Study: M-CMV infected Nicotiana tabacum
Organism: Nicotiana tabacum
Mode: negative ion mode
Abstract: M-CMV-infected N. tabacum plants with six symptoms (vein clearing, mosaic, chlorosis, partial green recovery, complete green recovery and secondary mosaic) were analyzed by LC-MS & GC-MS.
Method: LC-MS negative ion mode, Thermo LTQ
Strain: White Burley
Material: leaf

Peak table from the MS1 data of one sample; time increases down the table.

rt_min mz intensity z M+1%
5.36 781.8 7.7e2 - -
5.37 251.3 4.7e3 - -
5.37 371.0 3.3e3 - -
5.37 615.4 3.0e3 - -
5.37 845.6 2.3e3 1 49
5.37 478.6 1.8e3 - -
5.37 264.3 1.6e3 - -
5.37 745.4 1.4e3 - -
5.37 741.8 1.4e3 - -
5.37 604.7 9.9e2 - -
5.37 950.4 7.8e2 - -
5.37 627.6 5.7e3 - -
5.37 756.6 4.3e3 1 63
5.37 876.4 4.2e3 - -
5.37 959.4 2.3e3 - -
5.37 779.3 2.1e3 - -
5.37 754.5 2.0e3 - -
5.37 961.4 1.7e3 - -
5.37 336.6 1.4e3 - -
5.37 382.7 1.4e3 - -
5.37 943.5 1.3e3 - -
5.37 340.4 1.1e3 - -
5.37 686.8 9.5e2 - -
5.37 804.8 8.6e2 - -
5.37 453.2 8.4e2 - -
5.38 481.5 5.3e3 - -
5.38 275.4 3.0e3 - -
5.38 573.4 2.1e3 - -
5.38 893.6 1.9e3 1 91
5.38 94.1 1.7e3 - -
5.38 515.5 1.7e3 - -
5.38 437.2 1.4e3 - -
5.38 687.7 1.3e3 - -
5.38 679.6 1.2e3 - -
5.38 809.4 1.1e3 - -
5.38 142.1 1.1e3 - -
5.38 610.6 7.1e2 - -
5.39 114.1 3.6e3 - -
5.39 90.0 2.3e3 - -
5.39 739.6 2.0e3 - -
5.39 859.0 1.8e3 - -
5.39 562.9 1.5e3 - -
5.39 585.2 1.0e3 - -
5.40 300.3 5.4e3 - -
5.40 586.5 5.4e3 - -
5.40 600.4 4.5e3 - -
5.40 527.5 4.3e3 - -
5.40 338.4 3.7e3 - -
5.40 814.7 2.8e3 - -
5.40 237.1 2.1e3 - -
5.40 903.7 1.6e3 - -
5.40 383.4 1.3e3 - -
5.40 930.4 1.1e3 - -
5.40 637.0 9.6e2 - -
5.40 969.4 9.2e2 - -
5.40 392.4 5.3e3 - -
5.40 758.8 3.0e3 - -
5.40 415.4 2.4e3 - -
5.40 498.4 2.2e3 - -
5.40 108.0 1.8e3 - -
5.40 877.4 1.5e3 - -
5.40 355.6 1.1e3 - -
5.40 987.6 9.1e2 - -
5.41 667.5 4.5e3 - -
5.41 892.7 2.4e3 - -
5.41 425.4 2.3e3 - -
5.41 419.8 1.7e3 - -
5.41 755.6 1.6e3 - -
5.41 588.6 1.5e3 - -
5.41 943.2 1.4e3 - -
5.41 806.6 1.2e3 - -
5.41 261.4 7.3e2 - -
5.42 723.4 5.8e3 1 55
5.42 351.2 5.2e3 - -
5.42 88.0 3.1e3 - -
5.42 160.5 2.8e3 - -
5.42 787.8 2.0e3 - -
5.42 211.2 1.9e3 - -
5.42 98.0 1.9e3 - -
5.42 652.8 1.7e3 - -
5.42 85.0 1.2e3 - -
5.42 844.7 2.7e3 - -
5.42 464.5 2.7e3 - -
5.42 700.8 2.2e3 - -
5.42 807.6 1.2e3 - -
5.43 441.5 5.1e3 - -
5.43 529.4 4.7e3 - -
5.43 579.5 3.4e3 - -
5.43 335.4 3.3e3 - -
5.43 668.5 2.9e3 - -
5.43 537.4 1.8e3 - -
5.43 609.3 1.6e3 - -
5.43 836.9 9.0e2 - -
5.44 411.4 4.5e3 1 42
5.44 541.5 4.0e3 - -
5.44 385.3 3.8e3 - -
5.44 662.9 3.6e3 - -
5.44 163.1 3.6e3 - -
5.44 753.5 2.4e3 - -
5.44 729.1 2.0e3 1 67
